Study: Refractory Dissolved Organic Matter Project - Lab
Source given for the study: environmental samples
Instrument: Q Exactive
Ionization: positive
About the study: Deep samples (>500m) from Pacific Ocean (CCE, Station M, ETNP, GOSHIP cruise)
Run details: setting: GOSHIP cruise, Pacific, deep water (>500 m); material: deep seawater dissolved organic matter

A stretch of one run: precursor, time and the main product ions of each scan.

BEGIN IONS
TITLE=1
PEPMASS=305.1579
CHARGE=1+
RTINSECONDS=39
305.1559 100
287.1280 1
END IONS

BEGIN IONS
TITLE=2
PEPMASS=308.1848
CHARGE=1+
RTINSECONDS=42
308.1864 100
290.0981 2
262.1091 1
290.1401 1
248.0942 1
291.1026 1
234.1133 1
290.1760 1
END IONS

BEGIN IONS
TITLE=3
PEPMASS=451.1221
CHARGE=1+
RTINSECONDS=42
451.1248 100
433.1173 24
405.1246 12
389.1261 9
407.1384 8
415.1094 7
387.1149 6
391.1150 6
343.1271 6
359.1179 6
369.1044 5
373.1398 5
313.0733 5
387.1543 4
434.1532 4
419.1507 4
377.0865 4
327.0895 4
373.0988 3
341.1054 3
152.1029 3
126.0059 3
363.1093 3
423.1358 3
181.2283 3
252.0464 3
417.0887 3
271.1340 3
286.9036 3
276.1463 3
148.0186 3
258.2550 3
123.0800 2
78.9993 2
372.1121 2
66.9877 2
END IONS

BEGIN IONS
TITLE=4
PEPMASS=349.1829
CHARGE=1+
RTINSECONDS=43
349.1809 100
331.1284 7
331.0916 5
303.0947 5
303.1320 4
275.0938 3
317.1142 2
257.1174 2
331.1585 2
321.1086 2
258.1113 2
285.0814 2
245.0821 2
285.1143 2
304.1181 2
229.0854 2
257.0808 2
197.0949 2
217.1216 2
191.1066 2
243.0997 2
321.1423 2
231.1000 1
305.1530 1
305.1119 1
332.1128 1
233.0790 1
304.0879 1
344.0473 1
149.9897 1
84.0501 1
307.1241 1
82.0750 1
END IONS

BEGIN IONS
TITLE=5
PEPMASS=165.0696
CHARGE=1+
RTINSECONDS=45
165.0692 100
147.0799 2
123.0800 2
137.0601 2
137.0954 1
147.0432 1
119.0850 1
123.0437 1
141.0654 1
109.0641 1
END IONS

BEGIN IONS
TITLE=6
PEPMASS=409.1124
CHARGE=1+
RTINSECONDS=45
409.1150 100
391.1070 36
363.1167 28
345.1003 20
373.0977 17
391.1490 13
317.1034 13
299.0905 12
257.0785 10
365.0834 7
327.0847 7
302.0993 7
347.1160 7
359.1176 7
256.0627 6
100.9423 6
137.0915 6
303.0858 6
87.0181 6
349.1064 6
363.1562 6
END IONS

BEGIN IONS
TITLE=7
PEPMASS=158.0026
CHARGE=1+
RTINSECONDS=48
125.0019 100
106.9913 19
97.0070 18
158.0024 8
148.0179 5
END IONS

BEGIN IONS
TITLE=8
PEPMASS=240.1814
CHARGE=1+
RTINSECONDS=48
195.1221 100
77.0597 54
216.9148 40
65.9921 36
61.0269 34
74.0745 34
232.9463 32
84.1167 31
END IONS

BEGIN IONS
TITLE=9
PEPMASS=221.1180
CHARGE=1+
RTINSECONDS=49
221.1147 100
165.0539 39
179.1058 26
203.1049 10
175.1108 8
193.1223 5
161.0962 4
137.0599 3
161.0593 3
175.0746 3
203.0689 3
203.1435 2
193.0498 2
161.1321 2
193.0847 2
148.1687 2
179.0697 2
END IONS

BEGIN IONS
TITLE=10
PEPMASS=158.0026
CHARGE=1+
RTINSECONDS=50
125.0020 100
106.9914 20
97.0070 17
158.0024 9
148.0180 6
END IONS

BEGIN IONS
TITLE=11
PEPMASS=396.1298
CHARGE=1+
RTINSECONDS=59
379.1113 100
351.1186 58
379.1553 52
333.1085 48
361.1013 42
334.0919 27
380.0973 24
365.1336 24
353.1348 22
361.1405 22
323.1230 21
351.0809 18
291.0937 18
335.1227 18
337.1044 16
379.0762 16
319.0901 16
248.0909 15
261.1237 15
234.0751 14
305.0739 14
323.0909 14
319.1281 13
333.1442 13
194.0793 13
318.1011 13
334.1277 13
289.1156 11
362.7644 10
245.1123 10
337.1422 10
70.0646 10
348.0396 10
290.1026 10
262.1075 9
372.2167 9
END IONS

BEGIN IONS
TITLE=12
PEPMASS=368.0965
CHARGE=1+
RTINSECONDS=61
351.1194 100
323.1243 37
333.1050 28
351.0832 26
305.1128 25
309.1105 23
324.1044 20
351.1578 19
306.0986 15
352.1031 14
307.1293 14
323.0891 12
291.0980 11
325.1457 10
267.0981 10
334.0942 10
225.0874 9
279.1338 9
305.0772 9
289.1187 9
278.1011 9
261.1227 9
352.1394 8
285.9863 8
307.0904 8
262.1070 8
337.1035 7
281.1166 7
193.0462 7
309.0800 6
266.1037 6
151.1237 6
144.0935 6
306.1357 6
334.1286 6
220.9300 6
END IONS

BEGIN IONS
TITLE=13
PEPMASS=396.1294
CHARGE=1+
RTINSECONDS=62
379.1164 100
351.1183 55
379.1564 42
361.1041 29
333.1064 26
337.1060 26
307.1292 19
380.0980 18
361.1409 14
319.0911 14
323.1253 13
337.1407 13
336.1092 12
334.1306 12
362.1284 11
189.0911 11
334.0949 10
333.0702 10
225.0903 10
351.1572 9
380.1374 8
203.1057 8
351.0824 8
299.0988 7
271.0961 7
290.1022 7
384.6998 7
293.1148 7
365.1008 7
171.0788 7
322.2195 7
274.1088 6
205.0493 6
82.0200 6
372.2157 6
275.0997 6
END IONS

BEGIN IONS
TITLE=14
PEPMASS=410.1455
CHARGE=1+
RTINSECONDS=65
393.1305 100
347.1228 45
365.1335 37
365.0949 36
393.0880 34
375.1184 30
347.0847 22
349.1387 19
337.1030 17
333.1068 14
366.1261 13
375.0789 12
351.1184 12
394.1132 12
319.1272 12
348.1088 12
337.1393 11
319.0895 11
305.1129 11
349.0953 11
376.1040 10
357.0987 9
260.0906 8
379.1133 8
367.1466 8
351.0842 8
291.0971 7
231.1024 7
55.0541 7
367.1053 7
366.0781 7
84.1029 6
END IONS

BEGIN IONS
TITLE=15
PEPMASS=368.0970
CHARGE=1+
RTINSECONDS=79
351.1179 100
323.1234 43
333.1093 31
305.1152 28
309.1074 24
352.1021 22
306.0972 15
351.1559 13
351.0826 12
323.0879 11
324.1089 11
289.1171 10
337.1016 9
307.1274 9
327.0822 9
295.1253 9
327.1206 8
279.1337 8
295.0935 8
262.1066 7
290.1030 7
333.1432 6
323.1588 6
334.0925 6
159.0805 6
236.0925 6
237.1240 6
187.8183 6
264.2093 5
234.1107 5
291.0997 5
265.1183 5
310.0911 5
77.9043 5
145.0984 5
230.9616 5
END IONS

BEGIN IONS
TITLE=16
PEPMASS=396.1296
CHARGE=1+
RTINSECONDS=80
379.1125 100
351.1196 53
333.1075 46
361.1034 37
379.1522 33
335.1246 23
337.1043 22
351.1573 20
290.1028 18
334.0943 16
361.1404 15
319.0933 14
352.1044 13
262.1100 13
182.0825 12
347.1302 12
306.0983 12
365.1032 11
353.1357 11
300.0898 10
205.1893 8
221.8614 8
335.1605 7
259.0960 7
221.9945 7
263.1401 7
270.9366 7
73.9620 7
204.9062 7
207.0655 7
248.9960 7
100.8498 7
369.2448 7
91.0287 6
66.8824 6
END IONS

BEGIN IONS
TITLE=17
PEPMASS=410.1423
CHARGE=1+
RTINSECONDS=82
365.1340 100
393.1295 95
347.1239 47
375.1208 38
393.0885 35
351.1173 29
347.0837 27
348.1079 25
365.0948 21
333.1066 20
379.1156 18
393.1677 16
319.0900 16
349.1406 13
369.1300 13
303.1313 13
337.1062 13
185.1286 9
276.1225 9
392.0234 9
172.0450 9
218.8575 9
287.0985 9
127.1200 8
322.0910 8
115.9078 8
181.1145 8
95.0942 7
126.9301 7
END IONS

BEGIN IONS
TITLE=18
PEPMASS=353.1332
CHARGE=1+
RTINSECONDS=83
353.1364 100
335.1254 29
335.0875 11
307.1303 11
307.0934 7
293.1114 6
317.1102 6
336.1079 6
289.1186 5
309.1463 4
291.1357 4
321.1096 4
318.0988 4
308.1146 3
335.1595 3
263.1035 3
279.0994 3
264.1239 3
290.1031 2
292.1189 2
274.1082 2
206.0816 2
265.1203 2
281.1206 2
325.1083 2
309.1915 2
293.0795 2
220.0977 2
222.0773 1
246.1141 1
275.1052 1
317.0763 1
218.0807 1
286.2791 1
137.9233 1
263.1388 1
END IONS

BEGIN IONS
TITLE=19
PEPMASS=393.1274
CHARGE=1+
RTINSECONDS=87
393.1298 100
375.1208 37
347.1255 20
375.1578 12
333.1096 10
357.1100 8
329.1099 8
349.1408 7
331.1321 5
319.1288 5
365.1393 5
303.1367 5
347.0866 5
351.1188 4
333.1458 4
348.1110 4
286.1098 4
376.1439 3
375.0818 3
315.0964 3
347.1618 3
349.1795 3
357.1465 3
357.0700 3
243.1052 3
329.0702 2
301.0774 2
241.0864 2
361.1044 2
258.1125 2
167.0690 2
334.0911 2
181.0231 2
154.8213 2
274.2310 2
348.1478 2
END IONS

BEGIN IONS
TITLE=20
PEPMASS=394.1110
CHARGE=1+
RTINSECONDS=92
377.1350 100
377.0944 65
349.1032 44
349.1405 36
335.1266 29
331.1238 28
331.0911 25
378.1139 24
359.1233 21
351.1571 18
303.0945 16
335.0888 15
363.1197 15
377.1734 14
359.0863 14
332.1150 12
350.1265 12
321.1092 12
305.1154 12
367.1139 12
333.1448 11
317.1139 10
345.1089 10
313.1110 9
259.0954 9
176.0043 9
333.1075 8
350.0864 8
341.1090 8
315.1312 7
179.0538 7
168.0651 6
288.0869 6
133.9249 6
110.0915 6
185.0231 6
END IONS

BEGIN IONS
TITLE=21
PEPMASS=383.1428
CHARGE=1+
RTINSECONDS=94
383.1471 100
365.1357 48
365.0989 26
337.1394 19
337.1053 19
347.1234 15
319.1276 12
366.1204 11
319.0918 10
323.1244 10
320.1164 9
347.0869 9
348.1096 8
305.1128 8
351.1193 8
309.1084 7
365.1732 7
275.1065 6
323.0915 6
304.1194 6
303.1340 6
338.1230 6
278.1030 5
301.0725 5
273.0782 5
293.1138 5
257.0791 5
294.0989 5
301.1100 5
333.1086 5
219.1020 4
276.0846 4
321.1447 4
322.1281 4
275.1381 4
355.1151 4
END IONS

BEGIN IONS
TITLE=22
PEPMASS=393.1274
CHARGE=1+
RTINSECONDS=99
393.1280 100
375.1187 33
347.1230 18
333.1075 10
375.1559 10
357.1075 9
329.1083 7
349.1394 5
357.1448 5
376.1060 5
331.1268 5
365.1347 4
330.0997 4
313.1167 4
361.1026 4
303.1317 3
333.1450 3
375.0777 3
315.0944 3
349.0967 3
285.1167 3
319.1291 3
347.0809 3
286.1079 3
301.0778 3
348.1085 3
347.1571 3
305.1096 2
329.0700 2
287.0923 2
194.0807 2
303.0909 2
201.0900 2
128.0698 2
301.1147 2
182.0812 2
END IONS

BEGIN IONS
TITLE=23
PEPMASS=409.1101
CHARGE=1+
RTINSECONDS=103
409.1133 100
391.1089 56
363.1161 40
391.1552 35
373.0983 23
345.1041 21
349.1022 16
373.1405 13
363.1545 11
347.1225 11
364.1008 10
301.1150 9
345.1432 8
377.1343 8
331.0924 8
392.1381 8
335.1190 7
317.1088 7
381.1265 7
365.1284 7
319.1236 7
349.1378 7
377.0937 7
321.1064 7
259.0957 6
187.0744 6
320.1123 6
299.0924 6
374.1238 6
364.1427 5
330.0960 5
348.1054 5
243.0987 5
392.0982 4
347.1584 4
331.1278 4
END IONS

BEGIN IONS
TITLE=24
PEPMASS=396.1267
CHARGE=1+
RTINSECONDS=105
379.1126 100
351.1191 68
379.1519 60
361.1024 50
333.1079 42
337.1036 32
351.1581 20
365.0983 19
335.1232 19
334.0941 18
365.1367 17
319.0927 16
361.1400 16
337.1412 16
352.1033 16
319.1288 15
333.1450 14
305.1114 14
334.1288 14
289.1142 14
323.1248 13
362.0887 13
380.1392 12
347.1257 12
293.1143 12
273.0773 12
343.0923 11
347.0844 11
362.1249 11
307.1299 11
315.1266 11
182.0803 11
352.1405 10
305.1487 10
317.1107 8
209.0961 7
END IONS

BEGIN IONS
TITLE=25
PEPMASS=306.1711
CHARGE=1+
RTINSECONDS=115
289.1173 100
261.1248 40
263.1385 30
289.0821 29
279.1334 25
245.1284 24
290.0998 19
289.1535 18
262.1042 17
247.1098 16
279.0979 14
246.1114 13
244.0950 10
261.0855 10
218.1168 9
275.1025 9
263.1013 9
124.0747 9
265.1174 9
272.0928 8
234.0742 7
235.1076 7
201.0911 7
266.2720 7
263.1757 6
152.0692 6
245.0921 6
251.1039 6
207.1113 6
196.0955 6
262.1438 6
136.0744 6
189.0907 5
110.0594 5
185.0205 5
221.0905 5
END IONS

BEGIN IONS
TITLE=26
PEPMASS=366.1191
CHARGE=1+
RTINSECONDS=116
349.1392 100
349.1022 75
321.1064 46
321.1441 25
331.1280 23
303.0960 21
307.1284 19
331.0901 17
350.1259 16
307.0924 16
303.1319 14
305.1119 14
305.1485 13
335.1239 13
293.1136 12
350.0865 11
349.1784 10
323.1230 10
322.1290 10
277.1185 10
275.1021 10
335.0872 10
323.1635 9
289.0802 9
304.1177 9
322.0914 9
339.1183 8
332.0768 8
332.1125 8
262.1066 7
257.0792 7
325.1393 7
289.1172 7
232.0964 7
260.0921 6
213.0903 6
END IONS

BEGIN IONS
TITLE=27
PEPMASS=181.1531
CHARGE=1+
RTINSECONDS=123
181.1520 100
113.0955 63
57.0701 3
END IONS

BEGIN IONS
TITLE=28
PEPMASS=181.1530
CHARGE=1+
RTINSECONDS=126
181.1519 100
113.0954 60
57.0694 3
END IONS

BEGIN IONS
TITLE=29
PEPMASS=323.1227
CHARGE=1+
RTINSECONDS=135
323.1255 100
305.1140 25
277.1185 12
305.1501 8
263.1034 5
306.0988 4
291.0990 4
278.0996 4
279.1335 3
295.1304 3
287.1032 3
259.1093 3
262.1067 2
234.1114 2
260.0890 2
233.1303 2
261.1234 2
288.0856 2
305.0788 2
249.1242 2
291.1352 1
217.0852 1
277.1559 1
281.1147 1
306.1355 1
278.1402 1
124.0757 1
189.0909 1
244.0976 1
206.1175 1
263.1388 1
295.0986 1
203.0697 1
231.1026 1
191.1063 1
280.1173 1
END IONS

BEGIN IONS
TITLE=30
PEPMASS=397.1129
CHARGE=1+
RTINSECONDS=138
380.1316 100
362.1254 52
380.1778 40
334.1300 39
352.0970 38
352.1462 33
334.0941 30
380.0887 29
338.1255 29
320.1139 27
366.1155 25
316.1155 24
344.1134 21
352.1774 20
363.1101 19
306.0975 19
353.1361 18
335.1208 17
362.0880 17
320.0798 14
338.0883 13
292.1179 13
362.1585 13
248.0904 12
274.1075 12
338.1597 12
290.1035 11
264.0862 11
370.1426 11
318.1356 10
288.1225 10
317.1014 10
278.1026 10
292.0836 9
168.0651 9
366.0818 9
END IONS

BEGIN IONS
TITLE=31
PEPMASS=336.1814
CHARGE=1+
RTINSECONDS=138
319.1287 100
291.1334 37
320.1106 35
277.1179 24
319.0919 21
336.1808 21
291.0986 17
292.1154 15
305.1134 15
301.1173 12
273.1212 11
274.1067 11
319.1647 10
275.1414 10
293.1484 10
309.1459 10
263.1064 10
276.1202 8
293.1154 8
309.1109 7
248.1271 7
278.1017 6
248.0911 6
220.0965 6
302.1026 6
295.1279 5
263.1406 5
277.0810 5
247.1414 5
287.1017 5
247.1083 5
275.1012 5
231.0999 4
305.1477 4
320.0769 4
124.0748 4
END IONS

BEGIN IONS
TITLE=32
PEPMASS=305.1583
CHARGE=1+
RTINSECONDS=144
305.1544 100
259.1431 12
287.1014 2
287.1366 2
259.1100 1
277.1179 1
261.1252 1
216.1011 1
END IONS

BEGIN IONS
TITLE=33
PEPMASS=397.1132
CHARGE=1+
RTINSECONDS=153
380.1306 100
362.1238 41
334.1300 39
320.1135 31
352.1395 31
338.1242 29
366.1163 29
380.0966 28
380.1696 28
352.1046 20
316.1183 19
334.0923 19
324.1072 16
344.1130 16
292.1171 15
306.0976 15
335.1150 15
363.1133 15
362.0864 15
348.1077 15
336.1460 13
274.1065 12
353.1350 12
317.1019 12
288.1231 11
318.1336 11
290.1386 11
324.1455 11
320.0768 10
306.1336 10
362.1598 10
276.1228 10
338.0873 10
302.1048 10
220.0957 9
318.0966 9
END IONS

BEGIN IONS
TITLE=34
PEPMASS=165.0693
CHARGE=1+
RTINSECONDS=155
165.0690 100
123.0800 1
119.0850 1
137.0958 1
147.0798 1
137.0588 1
141.0648 1
152.0701 1
END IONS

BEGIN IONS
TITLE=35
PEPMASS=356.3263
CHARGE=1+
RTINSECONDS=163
338.1226 100
320.1119 48
292.1168 42
310.1277 41
296.1103 30
338.1589 30
182.0798 30
306.0958 27
338.0852 27
324.1039 27
278.1000 22
292.0811 16
310.0919 15
320.0767 14
320.1483 14
293.1006 14
250.1058 12
130.1579 12
266.1371 11
248.1265 11
220.0957 10
302.1016 10
264.0854 10
234.1118 10
264.1227 10
232.0968 10
260.0910 10
274.1065 10
321.0969 9
339.1049 9
294.1329 9
246.1101 8
233.0792 8
276.1228 8
206.0793 8
338.1963 7
END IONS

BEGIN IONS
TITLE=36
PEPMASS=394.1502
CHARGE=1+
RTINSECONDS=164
377.1351 100
349.1402 56
363.1201 37
377.1729 36
331.1281 32
359.1229 29
335.1232 28
317.1127 23
321.1079 16
345.1088 16
349.1012 15
332.1148 15
333.1398 13
359.1589 13
378.1136 12
351.1541 11
303.1280 11
363.1565 11
367.1529 11
377.0953 10
334.1262 10
350.1248 9
243.1026 9
288.1230 9
285.1134 8
289.1122 8
321.1442 8
313.1101 7
305.1501 7
360.1099 7
345.1450 7
318.0984 7
290.1034 7
299.0984 6
303.0931 6
267.1001 6
END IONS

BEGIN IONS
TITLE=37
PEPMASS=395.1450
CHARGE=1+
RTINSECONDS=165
395.1415 100
377.1356 56
349.1404 26
363.1201 22
377.1732 19
335.1246 18
331.1273 14
359.1231 14
333.1447 9
321.1085 9
378.1201 9
317.1116 9
345.1095 8
351.1564 7
359.1598 7
363.1570 7
332.1148 6
289.1085 6
313.1070 6
350.1213 6
271.0960 5
303.1290 5
335.1613 5
367.1500 5
321.1453 5
377.0942 5
353.1360 4
334.1299 4
285.1137 4
331.0882 4
303.0929 4
307.1278 4
182.0808 4
345.1466 4
349.1771 4
201.0911 4
END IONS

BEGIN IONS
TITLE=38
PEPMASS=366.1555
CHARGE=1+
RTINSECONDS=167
349.1392 100
366.1571 43
335.1231 39
321.1429 31
349.1023 29
331.1266 25
307.1283 24
321.1068 19
322.1259 16
303.1311 16
293.1121 16
349.1774 15
350.1237 14
289.1166 14
304.1175 12
317.1097 11
332.1125 11
307.0916 10
306.1316 9
335.0866 9
339.1572 8
303.0927 8
305.1477 8
305.1105 8
290.1010 7
261.0756 7
231.1005 7
323.1602 7
182.0803 7
277.1171 6
257.1158 6
262.1064 6
220.0942 6
243.1012 6
201.0891 6
331.0881 6
END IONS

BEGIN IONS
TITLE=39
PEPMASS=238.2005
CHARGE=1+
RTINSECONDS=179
220.0958 100
206.0798 80
220.1311 74
139.0203 73
140.0242 54
192.1008 54
220.1680 41
178.0850 36
192.0641 32
164.1055 31
112.1190 30
220.0585 29
210.1115 27
95.0848 26
221.0986 26
210.0909 24
206.1161 24
124.0742 23
152.1058 23
150.0897 21
178.0478 19
194.1159 18
177.0889 14
152.0234 14
105.0701 14
226.0053 13
83.0645 11
142.1107 11
53.0349 10
END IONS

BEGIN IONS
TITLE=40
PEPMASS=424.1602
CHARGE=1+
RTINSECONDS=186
407.1447 100
379.1522 46
365.1333 45
393.1273 42
389.1339 41
347.1223 39
375.1161 35
361.1404 34
407.1928 27
393.1740 23
362.1266 20
333.1061 18
343.1217 18
351.1180 17
380.1344 17
333.1431 15
379.1112 15
305.1100 14
329.1072 14
345.1419 14
351.1537 13
364.1403 13
363.1523 13
321.1460 13
318.1311 12
319.1233 12
337.1366 12
389.1730 12
424.1572 12
323.1238 12
307.1288 12
408.1261 11
303.1325 11
259.0954 11
381.1609 11
317.1461 11
END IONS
